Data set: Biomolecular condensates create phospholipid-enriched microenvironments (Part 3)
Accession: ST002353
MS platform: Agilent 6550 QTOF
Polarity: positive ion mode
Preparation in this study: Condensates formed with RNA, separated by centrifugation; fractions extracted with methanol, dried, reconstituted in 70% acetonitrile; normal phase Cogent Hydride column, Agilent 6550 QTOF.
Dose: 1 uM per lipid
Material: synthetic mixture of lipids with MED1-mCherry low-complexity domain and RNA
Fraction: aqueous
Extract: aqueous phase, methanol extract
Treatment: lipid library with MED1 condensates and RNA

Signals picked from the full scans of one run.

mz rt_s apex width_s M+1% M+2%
227.992 1090 2.8e3 52 - -
723.054 1090 2.6e3 39 - -
231.095 1090 2.5e3 13 - -
331.025 1090 2.3e3 9 - -
109.101 1090 2.1e3 18 - -
239.089 1090 1.9e3 6 - -
241.004 1091 4.5e4 64 - -
128.954 1091 1.4e4 77 - -
271.003 1091 9.2e3 54 - -
339.066 1091 6.1e3 133 - -
228.985 1091 5.3e3 54 - -
386.968 1091 4.9e3 50 - -
519.155 1091 4.4e3 69 - -
464.890 1091 3.5e3 68 - -
636.942 1091 2.5e3 39 - -
281.249 1091 2.3e3 8 - -
76.997 1092 2.0e4 98 - -
382.029 1092 9.9e3 89 - -
144.985 1092 9.6e3 73 - -
613.004 1092 5.1e3 43 - -
345.201 1092 2.7e3 7 - -
341.241 1092 2.3e3 16 - -
191.107 1092 2.1e3 15 - -
784.029 1092 2.0e3 14 - -
340.954 1092 1.8e3 10 - -
429.186 1093 1.1e4 86 26 -
263.199 1093 6.8e3 124 - -
189.000 1093 6.4e3 69 - -
308.991 1093 5.1e3 53 - -
413.191 1093 5.0e3 88 - -
493.040 1093 4.7e3 83 - -
253.107 1093 3.3e3 74 - -
423.022 1093 2.7e3 46 - -
382.169 1094 6.0e3 83 - -
382.942 1094 3.6e3 54 - -
438.156 1094 2.7e3 64 - -
290.146 1094 2.6e3 84 - -
620.938 1094 2.4e3 28 - -
348.975 1094 2.3e3 18 - -
464.171 1094 2.0e3 9 - -
413.157 1094 2.0e3 6 - -
355.150 1095 2.7e4 114 - -
140.959 1095 2.1e4 88 - -
404.924 1095 6.2e3 57 - -
323.157 1095 3.0e3 17 - -
265.214 1095 2.2e3 6 - -
232.155 1095 2.2e3 18 - -
312.996 1095 2.1e3 22 - -
301.142 1096 3.8e4 145 - -
313.064 1096 9.0e3 79 - -
232.952 1096 8.0e3 96 - -
88.978 1096 7.0e3 92 - -
222.962 1096 6.0e3 75 - -
273.216 1096 3.7e3 23 - -
148.982 1096 2.9e3 73 - -
254.934 1096 2.7e3 30 - -
344.902 1096 2.6e3 38 - -
287.124 1096 2.6e3 26 - -
273.109 1096 2.4e3 25 - -
182.079 1096 1.9e3 10 - -
218.937 1097 2.9e4 103 - -
254.983 1097 6.1e3 54 - -
711.408 1097 4.3e3 121 - -
451.168 1097 4.1e3 73 - -
323.218 1097 3.9e3 131 - -
148.998 1097 3.4e3 89 - -
232.064 1097 3.0e3 51 - -
399.317 1097 2.3e3 10 - -
550.974 1097 2.1e3 24 - -
264.244 1097 1.9e3 7 - -
240.919 1098 9.8e3 78 - -
259.017 1098 9.0e3 79 - -
154.975 1098 8.5e3 73 - -
217.106 1098 4.4e3 22 - -
198.985 1098 4.0e3 72 - -
257.115 1098 3.8e3 111 - -
305.208 1098 3.6e3 126 - -
775.060 1098 3.4e3 96 - -
365.193 1098 3.3e3 88 - -
390.989 1098 3.0e3 19 - -
287.232 1098 2.9e3 5 - -
425.289 1099 1.9e4 121 - -
332.185 1099 1.4e4 150 - -
387.075 1099 9.1e3 104 - -
304.965 1099 8.4e3 67 - -
322.916 1099 7.5e3 108 - -
296.211 1099 4.5e3 17 - -
289.251 1099 3.1e3 22 - -
178.017 1099 2.1e3 22 - -
616.987 1099 1.9e3 9 - -
220.934 1100 3.3e3 103 - -
361.042 1100 2.8e3 7 - -
182.970 1100 2.6e3 68 - -
474.268 1100 2.0e3 11 - -
361.047 1101 4.2e3 98 - -
273.180 1101 3.8e3 16 - -
308.279 1101 2.5e3 20 - -
370.169 1101 2.4e3 54 - -
657.046 1101 2.4e3 36 - -
464.030 1101 2.3e3 18 - -
404.868 1101 2.3e3 8 - -
327.253 1102 1.1e4 100 - -
442.910 1102 2.3e3 31 - -
231.061 1103 1.9e4 119 - -
81.031 1103 1.4e4 128 - -
501.006 1103 9.7e3 76 - -
237.144 1103 7.6e3 40 - -
374.063 1103 7.3e3 113 - -
167.079 1103 5.6e3 135 - -
341.271 1103 5.1e3 58 - -
469.078 1103 4.3e3 77 - -
345.200 1103 2.4e3 7 - -
369.166 1104 1.1e4 98 - -
356.153 1104 6.2e3 92 - -
309.239 1104 4.6e3 12 - -
242.007 1104 2.9e3 62 - -
205.046 1104 2.6e3 76 - -
210.964 1104 2.3e3 9 - -
289.214 1104 1.9e3 10 - -
316.161 1105 2.4e4 127 - -
299.222 1105 8.7e3 106 - -
300.939 1105 6.2e3 72 - -
382.887 1105 3.4e3 97 - -
353.171 1105 2.9e3 44 - -
658.921 1105 2.2e3 24 - -
339.155 1106 5.3e3 71 - -
281.248 1106 2.3e3 12 - -
321.275 1106 2.0e3 5 - -
303.268 1106 2.0e3 12 - -
590.987 1106 1.9e3 11 - -
426.292 1107 5.8e3 120 - -
251.162 1107 5.4e3 132 - -
245.079 1107 3.1e3 79 - -
360.906 1107 2.8e3 66 - -
300.166 1108 2.0e4 137 - -
576.973 1108 5.2e3 85 - -
353.082 1108 2.5e3 22 - -
373.060 1109 4.7e4 115 - -
349.271 1109 3.9e3 123 - -
259.167 1109 2.9e3 7 - -
554.991 1109 2.7e3 51 - -
712.412 1109 1.7e3 7 - -
297.240 1110 1.1e4 154 - -
281.137 1110 5.6e3 136 - -
375.215 1110 4.6e3 125 - -
185.156 1110 3.3e3 32 - -
345.168 1111 1.2e4 138 - -
266.915 1111 3.8e3 102 - -
471.058 1111 3.8e3 109 - -
275.165 1111 3.6e3 32 - -
355.222 1111 2.9e3 47 - -
285.240 1112 3.3e3 14 - -
285.131 1112 2.3e3 58 - -
285.997 1112 2.1e3 6 - -
294.951 1112 2.0e3 26 - -
302.146 1113 9.1e3 126 - -
258.949 1113 6.5e3 103 - -
263.163 1113 4.2e3 121 - -
287.125 1113 2.5e3 8 - -
231.135 1113 2.5e3 30 - -
275.198 1113 2.4e3 39 - -
266.180 1113 1.8e3 9 - -
327.253 1114 1.1e4 69 - -
227.157 1114 4.5e3 19 - -
280.207 1114 2.9e3 36 - -
366.096 1114 2.5e3 30 - -
155.107 1114 2.5e3 12 - -
331.026 1114 2.2e3 4 - -
313.236 1115 1.5e4 149 - -
244.934 1115 1.2e4 128 - -
140.068 1115 7.8e3 101 - -
219.936 1116 4.1e3 101 - -
185.154 1116 3.5e3 34 - -
154.049 1116 1.9e3 17 - -
269.209 1117 1.1e4 70 - -
335.127 1117 6.5e3 127 - -
296.207 1117 3.9e3 6 - -
349.234 1117 3.0e3 119 - -
361.197 1117 2.8e3 94 - -
353.083 1117 2.6e3 17 - -
175.034 1117 2.2e3 9 - -
275.126 1118 4.9e3 93 - -
288.158 1118 4.5e3 67 - -
314.239 1118 3.5e3 108 - -
273.179 1118 3.4e3 7 - -
219.103 1118 2.6e3 23 - -
300.223 1118 2.6e3 38 - -
377.301 1118 2.2e3 19 - -
349.059 1118 2.0e3 14 - -
369.306 1119 3.0e3 10 - -
227.128 1119 2.8e3 17 - -
250.185 1119 2.5e3 8 - -
784.029 1119 1.9e3 18 - -
217.105 1120 4.4e3 58 - -
261.145 1120 4.2e3 127 - -
289.244 1120 3.3e3 14 - -
303.228 1120 2.8e3 99 - -
231.095 1120 2.4e3 17 - -
363.178 1121 1.4e4 150 - -
285.206 1121 1.3e4 182 - -
365.135 1121 5.4e3 109 - -
227.162 1121 4.6e3 8 - -
275.237 1121 2.6e3 16 - -
278.903 1122 9.4e3 112 - -
241.179 1122 5.2e3 62 - -
289.214 1122 2.8e3 15 - -
182.079 1122 2.5e3 18 - -
300.885 1123 6.0e3 108 - -
195.065 1123 4.0e3 43 - -
271.200 1123 3.2e3 14 - -
270.212 1123 3.0e3 119 - -
111.054 1123 2.6e3 13 - -
115.039 1123 2.2e3 10 - -
233.079 1124 8.5e3 136 - -
199.176 1124 6.6e3 30 - -
321.204 1124 3.6e3 117 - -
346.171 1124 3.0e3 89 - -
343.295 1124 2.7e3 10 - -
288.945 1124 2.5e3 25 - -
261.111 1125 1.1e4 147 - -
343.224 1125 7.5e3 24 - -
321.240 1125 5.7e3 123 - -
304.900 1125 5.1e3 69 - -
709.114 1125 5.0e3 132 - -
343.257 1125 3.7e3 82 - -
229.143 1125 3.4e3 109 - -
155.107 1125 3.4e3 33 - -
285.131 1125 2.6e3 13 - -
233.189 1125 2.1e3 13 - -
291.157 1126 2.4e4 135 - -
106.086 1126 1.8e4 31 - -
287.198 1126 3.9e3 129 - -
319.261 1126 3.0e3 69 - -
261.221 1126 2.8e3 24 - -
204.122 1126 2.7e3 48 - -
363.287 1126 2.4e3 47 - -
289.141 1127 1.2e4 137 - -
687.132 1127 5.9e3 141 - -
207.100 1127 3.5e3 129 - -
243.937 1127 3.5e3 94 - -
367.258 1127 3.5e3 12 - -
197.118 1127 3.0e3 12 - -
232.064 1127 2.3e3 12 - -
181.123 1127 2.1e3 13 - -
199.174 1128 6.1e3 15 - -
336.928 1128 3.8e3 86 - -
257.210 1128 2.8e3 40 - -
328.253 1128 2.8e3 121 - -
141.065 1128 2.7e3 52 - -
308.154 1129 7.2e3 122 - -
680.422 1129 5.6e3 122 - -
391.210 1129 3.6e3 124 - -
123.081 1129 2.9e3 39 - -
292.193 1129 2.5e3 39 - -
107.049 1129 2.4e3 12 - -
349.191 1130 1.1e4 148 - -
273.179 1130 4.3e3 31 - -
271.198 1130 3.4e3 6 - -
257.075 1130 2.0e3 25 - -
277.143 1131 2.1e4 143 - -
292.160 1131 4.9e3 93 - -
413.336 1131 2.5e3 24 - -
157.086 1131 2.5e3 29 - -
227.091 1131 2.2e3 7 - -
679.418 1132 1.2e4 130 - -
352.081 1132 1.1e4 150 - -
251.126 1132 5.9e3 140 - -
193.122 1132 2.8e3 51 - -
243.168 1132 2.3e3 9 - -
331.188 1133 1.6e4 138 - -
305.172 1133 8.8e3 113 - -
715.489 1133 8.3e3 75 55 -
265.142 1133 5.3e3 131 - -
259.199 1133 4.8e3 50 - -
238.143 1133 4.0e3 116 - -
259.165 1133 4.0e3 34 - -
364.182 1133 3.4e3 93 - -
318.915 1133 3.1e3 51 - -
204.120 1133 2.8e3 11 - -
207.137 1133 2.6e3 24 - -
314.268 1133 2.0e3 9 - -
305.246 1134 4.4e3 125 - -
287.234 1134 4.0e3 37 - -
253.244 1134 2.6e3 9 - -
306.258 1134 2.0e3 6 - -
271.226 1135 3.4e3 81 - -
292.920 1135 3.1e3 115 - -
286.238 1135 2.6e3 25 - -
357.237 1135 2.6e3 14 - -
554.991 1135 2.2e3 19 - -
419.241 1136 6.1e3 127 - -
249.145 1136 5.7e3 129 - -
278.146 1136 4.5e3 88 - -
133.098 1136 4.3e3 40 - -
675.467 1136 2.4e3 35 - -
322.297 1136 2.4e3 8 - -
289.214 1136 2.2e3 8 - -
237.144 1137 1.1e4 14 - -
291.230 1137 6.2e3 145 - -
341.276 1137 4.7e3 5 - -
303.156 1137 4.3e3 131 - -
289.175 1137 3.7e3 79 - -
286.208 1137 3.2e3 29 - -
245.078 1137 3.0e3 17 - -
344.222 1137 2.9e3 6 - -
193.085 1137 2.0e3 15 - -
281.173 1138 8.0e3 151 - -
318.177 1138 5.9e3 40 - -
301.213 1138 5.2e3 124 - -
359.184 1138 4.5e3 26 - -
363.251 1138 3.3e3 126 - -
292.274 1138 2.8e3 30 - -
357.311 1138 2.6e3 19 - -
413.332 1138 2.6e3 5 - -
385.303 1139 3.5e3 60 - -
336.078 1139 2.1e3 9 - -
115.084 1139 1.8e3 5 - -
399.318 1140 3.4e3 46 - -
239.090 1140 3.2e3 43 - -
331.261 1140 2.7e3 60 - -
300.223 1140 2.5e3 18 - -
377.197 1140 2.3e3 13 - -
295.260 1140 2.0e3 16 - -
365.094 1141 1.6e4 166 - -
307.299 1141 7.5e3 113 - -
299.224 1141 7.1e3 31 - -
210.120 1141 4.3e3 36 - -
275.165 1141 4.3e3 25 - -
319.224 1141 3.9e3 122 - -
273.109 1141 2.9e3 24 - -
474.268 1141 2.8e3 25 - -
421.333 1141 2.8e3 60 - -
252.126 1141 2.0e3 8 - -
747.479 1142 5.3e3 41 51 -
367.258 1142 4.0e3 12 - -
281.209 1142 3.9e3 92 - -
155.072 1142 2.3e3 16 - -
345.276 1142 2.1e3 15 - -
179.107 1142 2.0e3 11 - -
223.129 1143 5.7e3 75 - -
263.126 1143 4.0e3 95 - -
313.274 1143 3.4e3 14 - -
232.155 1143 3.1e3 43 - -
171.102 1143 2.4e3 14 - -
209.079 1144 1.3e4 119 - -
213.185 1144 6.7e3 93 - -
355.293 1144 4.8e3 33 - -
191.107 1144 3.8e3 43 - -
264.244 1144 3.4e3 48 - -
239.200 1144 2.7e3 48 - -
102.091 1144 2.3e3 23 - -
363.287 1144 2.1e3 6 - -
141.091 1145 5.4e3 84 - -
365.190 1145 3.9e3 5 - -
318.916 1145 3.7e3 9 - -
107.049 1145 3.4e3 11 - -
292.193 1145 3.1e3 23 - -
1009.171 1145 2.3e3 10 - -
266.181 1145 2.3e3 17 - -
265.106 1146 5.7e3 62 - -
313.145 1146 4.8e3 63 - -
264.196 1146 4.1e3 82 - -
345.201 1146 3.9e3 34 - -
292.279 1146 2.7e3 6 - -
487.303 1146 2.5e3 35 - -
230.175 1146 2.4e3 8 - -
372.319 1146 2.4e3 9 - -
115.040 1146 2.3e3 7 - -
317.172 1147 2.4e4 72 - -
335.181 1147 1.2e4 74 - -
357.128 1147 5.6e3 53 - -
341.273 1147 4.6e3 19 - -
95.085 1147 3.8e3 61 - -
88.075 1147 3.3e3 33 - -
197.080 1147 3.3e3 80 - -
923.013 1147 3.2e3 124 - -
257.210 1147 3.1e3 18 - -
181.085 1147 2.8e3 62 - -
175.111 1147 2.8e3 30 - -
361.047 1147 2.8e3 12 - -
382.243 1147 2.7e3 30 - -
254.146 1147 2.6e3 18 - -
319.939 1147 2.4e3 16 - -
243.169 1147 2.3e3 6 - -
267.195 1148 6.1e3 62 - -
210.193 1148 4.6e3 48 - -
261.222 1148 3.9e3 25 - -
289.106 1148 3.9e3 93 - -
323.256 1148 3.8e3 107 - -
204.122 1148 3.5e3 12 - -
109.101 1148 3.2e3 55 - -
281.248 1148 3.1e3 38 - -
306.263 1148 2.7e3 14 - -
211.169 1148 2.7e3 40 - -
223.095 1149 1.2e4 62 - -
287.234 1149 4.5e3 13 - -
253.178 1149 4.3e3 76 - -
357.273 1149 3.8e3 38 - -
229.145 1149 3.4e3 6 - -
280.248 1149 2.7e3 10 - -
